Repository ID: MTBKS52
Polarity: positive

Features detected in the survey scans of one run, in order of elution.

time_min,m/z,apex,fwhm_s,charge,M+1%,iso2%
5.57,494.134,1.6e1,4,-,-,-
5.58,186.956,3.6e1,10,-,-,-
5.58,802.240,2.4e1,7,-,-,-
5.58,169.976,1.7e1,4,-,-,-
5.58,159.960,1.4e1,6,-,-,-
5.59,111.983,2.0e1,15,-,-,-
5.59,115.966,1.6e1,5,-,-,-
5.59,595.293,1.6e1,4,-,-,-
5.59,285.170,1.0e1,4,-,-,-
5.60,114.972,1.7e1,16,-,-,-
5.60,145.931,1.0e1,4,-,-,-
5.61,141.958,3.3e1,5,-,-,-
5.61,112.955,1.1e1,5,-,-,-
5.63,111.519,1.1e1,10,-,-,-
5.64,182.976,1.3e1,6,-,-,-
5.67,169.980,2.2e1,9,-,-,-
5.67,143.960,1.3e1,3,-,-,-
5.70,659.158,5.1e1,2,-,-,-
5.71,423.178,2.0e1,3,-,-,-
5.71,159.964,1.6e1,5,-,-,-
5.72,711.196,3.9e1,3,-,-,-
5.72,773.259,3.8e1,4,-,-,-
5.72,141.958,3.4e1,4,-,-,-
5.73,677.378,1.5e1,3,-,-,-
5.74,128.951,5.0e1,40,-,-,-
5.75,772.224,2.6e1,3,-,-,-
5.75,229.138,2.0e1,5,-,-,-
5.76,145.934,1.1e1,3,-,-,-
5.78,331.081,3.7e1,3,-,-,-
5.80,580.124,3.0e1,4,-,-,-
5.80,271.191,2.5e1,4,-,-,-
5.80,635.282,1.5e1,3,-,-,-
5.82,186.955,4.4e1,7,-,-,-
5.84,1048.264,2.2e1,3,-,-,-
5.85,141.961,4.9e1,15,-,-,-
5.85,112.955,1.0e1,5,-,-,-
5.89,110.018,1.6e1,12,-,-,-
5.90,139.037,5.6e1,3,-,-,-
5.90,121.028,2.8e1,3,-,-,-
5.91,171.993,1.4e1,9,-,-,-
